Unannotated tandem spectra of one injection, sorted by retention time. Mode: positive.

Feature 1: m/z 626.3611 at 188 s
strong (>30%): 623.0323 626.3617
medium (5-30%): 365.1581 541.0087 624.0329
weak (<5%): 268.1393 450.2475 477.9915 478.9933 513.2805 540.0041 622.0344

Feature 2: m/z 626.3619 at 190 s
strong (>30%): 623.0321
medium (5-30%): 541.0096 624.0339 626.3598
weak (<5%): 478.9890 559.0192 622.0283

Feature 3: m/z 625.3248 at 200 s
strong (>30%): 622.0288
medium (5-30%): 477.9895 540.0066 623.0323
weak (<5%): 475.9933 558.0181

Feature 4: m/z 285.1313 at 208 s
strong (>30%): 285.1313
medium (5-30%): 201.0525
weak (<5%): 135.0445

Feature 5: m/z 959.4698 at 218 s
strong (>30%): 286.1763
medium (5-30%): 86.0968 183.1488 189.1215 211.1444 287.1782 385.2467 858.3989
weak (<5%): 212.1480 228.1722 729.3483 734.8317 858.8993

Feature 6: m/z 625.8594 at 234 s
strong (>30%): 622.0288 623.0324
medium (5-30%): 540.0053 541.0099 624.0345
weak (<5%): 477.9919

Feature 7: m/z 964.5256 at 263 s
strong (>30%): 226.1190 328.1689 339.2020 454.2672 507.2233 849.9536 850.4542 906.4941 906.9918 907.4913 964.5212
medium (5-30%): 116.0713 197.1285 198.1233 229.1538 245.1275 340.2097 341.1469 508.2255 523.2917 569.3459 656.3818 732.3311 737.3964 737.8975 846.4240 850.9533 960.4984

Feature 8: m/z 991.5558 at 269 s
strong (>30%): 101.0693 136.0750 169.1340 183.1496 197.1296 205.1183 211.1435 230.1145 280.1660 282.1801 298.1772 325.1880 365.2098 426.2361 495.2937 538.8274 572.3286 572.8306 603.3487 603.8512 608.3792 721.4578 729.4052 834.5465 862.4824 863.4763 933.5198
medium (5-30%): 470.2699

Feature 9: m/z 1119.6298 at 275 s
strong (>30%): 226.1194 341.1820
medium (5-30%): 227.1208 323.1732 327.1685 342.1857 355.2362 436.2563 440.2438 511.2850 512.2997 533.3153 565.3096 596.3759 624.3735 638.8625 719.3882 887.4731 888.4799 905.4846 906.4931 907.5001 1000.0637 1051.6012 1052.5985 1053.6010 1055.6129 1059.6268

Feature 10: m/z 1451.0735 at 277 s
strong (>30%): 277.1921 305.1867 515.3238
medium (5-30%): 164.1062 183.1508 211.1467 278.1939 306.1923 313.2104 323.1951 325.1873 341.2118 354.1740 402.2383 448.2294 453.2460 516.3260 552.3189 862.4821 863.4919 1143.6475 1437.0464 1437.3036 1437.5610 1437.8076 1438.0687 1438.3123 1438.5630

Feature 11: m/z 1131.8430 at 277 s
strong (>30%): 169.1332 183.1501 185.1655 197.1283 205.1194 211.1442 213.1599 280.1662 298.1766 310.2130 354.1770 423.2965 426.2365 453.2468 552.3143 572.3296 572.8304 784.9432 785.4415 862.4774
medium (5-30%): 86.0965 136.0773 226.1183 395.3032 408.2237 729.4033 863.4814 933.5168

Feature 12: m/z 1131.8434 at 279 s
strong (>30%): 169.1332 183.1487 185.1637 211.1460 213.1600 226.1183 280.1674 298.1753 310.2132 354.1798 423.2992 426.2351 453.2470 552.3162 572.3310 572.8315 784.9391 785.4355 862.4834
medium (5-30%): 136.0748 205.1194 230.1135 395.3033 408.2212 415.2598 729.4038 863.4841 933.5243

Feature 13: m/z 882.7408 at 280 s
strong (>30%): 166.0849 211.1442 230.0852 245.1288 247.1111
medium (5-30%): 86.0951 110.0722 116.0694 169.1349 197.1292 217.1360 226.1155 242.1868 310.2157 326.2048 392.2012 438.3066 443.2297 507.2222 525.3445 541.8173 556.3162 777.4249 815.4437 815.7823 816.1083 816.4567 836.5234

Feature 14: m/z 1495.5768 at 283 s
strong (>30%): 183.1504 211.1436 226.1183 227.1755 255.1715 291.1695 311.1969 321.1810 339.1927 352.2246 354.1753 436.2448 453.2458 465.3085 531.3182 549.3266 552.3156 784.9376 785.4459 862.4782
medium (5-30%): 263.1753 293.1882 423.2991 437.2459 501.3081 537.2677 572.3292 1143.6494

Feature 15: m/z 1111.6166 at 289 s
strong (>30%): 226.1192 345.1774
medium (5-30%): 70.0664 115.0867 183.1517 198.1251 211.1453 230.1145 327.1655 328.1484 346.1845 376.1924 408.2647 436.2520 437.2555 555.3121 648.3802 713.3583 780.4263
weak (<5%): 227.1123 323.1675 347.1844 356.1978 358.1795 452.2998 486.2386 614.3069 781.4209

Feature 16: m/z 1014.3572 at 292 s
strong (>30%): 226.1192 354.1767 436.2518 624.3749
medium (5-30%): 183.1485 198.1229 199.1810 211.1443 243.1440 280.1693 323.1694 327.1673 355.2357 422.2353 426.2332 453.2497 470.2444 511.2877 552.3138 572.3265 572.8293 598.3040 625.3785 696.4059 697.3688 862.4768 889.5232 890.0247

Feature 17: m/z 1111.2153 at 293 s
strong (>30%): 226.1192 345.1779 436.2572
medium (5-30%): 183.1471 198.1251 211.1444 248.1231 323.1719 327.1660 328.1493 346.1805 408.2611 437.2573 470.2473 555.3142 556.3055 598.3078 697.3731 780.4225 781.4287
weak (<5%): 227.1221 257.1261 339.2030 347.1815 452.2823 507.2231 640.3713 648.3734

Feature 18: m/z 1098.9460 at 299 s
strong (>30%): 183.1494 211.1446 226.1186 323.1735 436.2543 511.2875 624.3713 640.3748
medium (5-30%): 86.0978 101.0703 110.0720 198.1245 226.1548 309.1550 327.1686 354.1769 408.2581 426.2356 437.2593 440.2454 453.2464 507.2250 533.3105 572.3292 598.3074 862.4771 946.5429 1059.6196

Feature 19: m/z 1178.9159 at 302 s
strong (>30%): 183.1497 211.1442 226.1190 323.1721 341.1808 436.2569 624.3723
medium (5-30%): 101.0712 203.1211 227.1233 327.1681 339.2032 342.1850 354.1808 408.2603 437.2579 470.2458 511.2869 533.3107 598.3065 625.3783 862.4796 905.4870 946.5371 1059.6163 1060.6169 1143.6521 1144.6511

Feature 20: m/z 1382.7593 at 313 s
strong (>30%): 183.1493 211.1452 226.1182 244.1672 268.1654 282.1838 367.2341 410.2411 453.2457 465.2165 473.2408 480.3163 566.3295 578.2953 584.3094 584.8097 682.3671 682.8718 736.3637 776.4650 889.5522 961.4802 1167.6156 1284.6969 1285.6949 1363.7297 1364.7388 1365.7279

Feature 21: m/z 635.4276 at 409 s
strong (>30%): 317.2090 339.1909 341.2090
medium (5-30%): 318.2134 340.1973 342.2143
weak (<5%): 343.2155

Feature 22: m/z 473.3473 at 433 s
strong (>30%): 217.1282 223.0495 303.1848 322.2267 322.7280 359.2106
medium (5-30%): 112.0285 121.0339 131.0019 149.0137 167.0230 211.2052 226.1329 267.1648 285.1738 285.2419 304.1876 321.1964 323.2263 341.1999 360.2118 377.2190
weak (<5%): 109.1024 218.1305 224.0502 268.1706 331.2287 378.2276

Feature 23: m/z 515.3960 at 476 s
strong (>30%): 231.1444 331.2155 350.2591 350.7603
medium (5-30%): 112.0279 131.0020 149.0116 223.0491 240.1505 295.1939 313.2047 313.2722 332.2175 351.2637 387.2444 388.2451 405.2534
weak (<5%): 95.0868 121.0308 167.0250 233.1382 314.2748 406.2560

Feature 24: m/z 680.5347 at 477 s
strong (>30%): 353.2671
medium (5-30%): 350.2583 354.2702
weak (<5%): 350.7599

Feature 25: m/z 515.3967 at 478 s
strong (>30%): 231.1438 313.2062 331.2172 350.2594 350.7611 387.2426
medium (5-30%): 112.0281 121.0314 131.0022 149.0102 167.0213 212.1346 223.0483 232.1451 240.1456 295.1973 313.2747 332.2208 351.2617 388.2484 405.2509
weak (<5%): 123.1188 203.1365 233.1448 240.2389 314.2093 351.7626 352.2572

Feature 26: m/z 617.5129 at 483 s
strong (>30%): 540.0070 617.5123
medium (5-30%): 331.9562 335.1684 351.9576 393.9711 413.9775 415.9713 455.9881 475.9947 477.9886 558.0157
weak (<5%): 269.9406 274.9341 287.9474 289.9447 291.9392 353.9573 395.9739 457.9843 541.0075 615.5145

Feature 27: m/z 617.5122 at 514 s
strong (>30%): 540.0065 617.5129
medium (5-30%): 331.9546 351.9606 393.9708 413.9756 415.9739 455.9881 475.9932 477.9893 558.0173
weak (<5%): 289.9428 291.9375 329.9596 353.9595 395.9626 457.9801 478.9860 541.0099 602.0235

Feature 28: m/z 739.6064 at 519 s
strong (>30%): 184.0739 381.2986 603.5363
medium (5-30%): 185.0770 186.0793 382.3013 736.5772
weak (<5%): 383.3021 604.5369 737.5688

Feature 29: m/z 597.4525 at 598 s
strong (>30%): 317.2097 597.4484
medium (5-30%): 264.2668 318.2119 595.4291
weak (<5%): 265.2683 299.1956 317.1575 497.2816

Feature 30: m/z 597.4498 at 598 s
strong (>30%): 317.2086 597.4503
medium (5-30%): 264.2672 265.2733 318.2133
weak (<5%): 236.2409 303.2292 315.1932 319.2192 497.3601 558.0232 595.4363

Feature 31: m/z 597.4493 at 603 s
strong (>30%): 317.2094 597.4490
medium (5-30%): 264.2700 318.2122
weak (<5%): 299.1975 303.2290 497.3607

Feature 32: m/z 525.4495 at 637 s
strong (>30%): 525.4494
medium (5-30%): 381.3333 522.5974

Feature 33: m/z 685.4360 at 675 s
strong (>30%): 685.4355
weak (<5%): 685.3184

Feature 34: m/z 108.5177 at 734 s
strong (>30%): 57.9377 90.9475 99.9482
medium (5-30%): 72.9366 87.0041 88.0020 96.0123 97.0096 101.9501 106.0147

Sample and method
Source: Homo sapiens
Mass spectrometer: maXis
Preparation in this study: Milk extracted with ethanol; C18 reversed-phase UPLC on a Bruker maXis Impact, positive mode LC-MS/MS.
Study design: Human breast milk from mothers of late preterm infants was profiled by untargeted metabolomics.
Extract: ethanol
Method: C18 RP-UPLC, positive mode, Bruker maXis Impact
Material: breast milk
Clinical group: healthy
